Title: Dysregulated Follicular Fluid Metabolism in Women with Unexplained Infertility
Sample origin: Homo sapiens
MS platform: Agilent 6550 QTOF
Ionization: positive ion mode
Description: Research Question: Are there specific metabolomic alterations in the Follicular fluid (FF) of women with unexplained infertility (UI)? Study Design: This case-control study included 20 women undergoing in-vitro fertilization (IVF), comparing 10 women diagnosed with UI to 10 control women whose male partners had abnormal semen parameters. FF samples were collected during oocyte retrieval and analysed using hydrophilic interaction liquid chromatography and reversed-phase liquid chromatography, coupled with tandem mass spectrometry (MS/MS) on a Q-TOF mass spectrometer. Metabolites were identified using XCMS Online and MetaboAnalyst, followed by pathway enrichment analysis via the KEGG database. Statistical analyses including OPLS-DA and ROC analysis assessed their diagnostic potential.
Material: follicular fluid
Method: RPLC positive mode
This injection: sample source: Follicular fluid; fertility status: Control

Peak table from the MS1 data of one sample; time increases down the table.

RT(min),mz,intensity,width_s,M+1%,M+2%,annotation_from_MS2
12.06,785.6460,6.4e5,41,76,-,SM 40:2;O2; C45H89N2O6P [M+H]+
12.06,759.6296,3.1e5,35,67,-,SM 38:1;O2; C43H87N2O6P [M+H]+
12.06,850.6587,8.1e4,27,48,-,
12.14,876.6747,1.2e5,28,51,-,
12.14,826.6588,4.3e4,33,-,-,PC O-40:3; C48H92NO7P [M+H]+
12.19,852.6744,1.2e5,32,47,-,PC O-42:4; C50H94NO7P [M+H]+
12.19,773.6441,1.2e5,45,55,15,SM 39:1;O2; C44H89N2O6P [M+H]+
12.25,799.6609,3.0e5,52,53,-,SM 41:2;O2; C46H91N2O6P [M+H]+
12.25,878.6907,2.5e5,32,50,-,PC O-44:5; C52H96NO7P [M+H]+
12.33,854.6886,7.0e4,40,45,-,PC O-42:3; C50H96NO7P [M+H]+
12.33,904.7041,4.1e4,36,56,-,
12.43,813.6766,2.6e6,61,51,-,SM 42:2;O2; C47H93N2O6P [M+H]+
12.43,787.6610,1.2e6,65,47,14,
12.67,835.6572,8.7e4,75,53,-,
12.72,827.6889,5.8e4,69,-,-,
12.84,801.6771,6.2e5,68,50,13,
12.98,815.6917,2.4e6,57,47,13,SM 42:1;O2; C47H95N2O6P [M+H]+
13.04,829.7055,8.4e4,50,51,-,
13.10,837.6728,1.4e5,49,48,-,C47H95N2NaO6P+
13.44,682.3551,4.2e4,117,36,10,
13.74,460.2636,6.8e4,230,-,-,
14.50,807.5638,6.4e4,198,-,-,
14.69,768.5807,4.2e4,198,-,-,PC O-36:4; C44H82NO7P [M+H]+
14.75,782.5624,4.5e5,198,-,-,
14.75,808.5758,1.4e5,195,41,-,
14.75,806.5609,1.4e5,198,-,-,C46H81NO8P+
14.75,811.5959,1.3e5,195,-,-,
14.75,780.5429,4.4e4,194,-,-,C42H80NNaO8P+
14.93,810.5929,2.8e5,191,-,-,PC 38:4; C46H84NO8P [M+H]+
14.99,834.5907,4.3e4,195,-,-,
15.05,784.5773,4.4e5,198,-,-,
15.05,783.5652,2.1e5,198,-,-,
15.10,760.5772,5.0e5,198,38,-,PC 34:1; C42H82NO8P [M+H]+
15.23,813.6111,6.2e4,188,-,-,
15.29,759.5663,4.7e5,194,-,-,
15.36,785.5805,1.9e5,194,-,-,
15.53,758.5626,1.0e6,201,-,-,PC 34:2; C42H80NO8P [M+H]+
16.13,582.5859,5.5e4,198,35,8,C36H76N3O2+
16.28,610.6168,4.8e4,198,41,9,
16.34,537.5290,1.1e5,216,34,6,
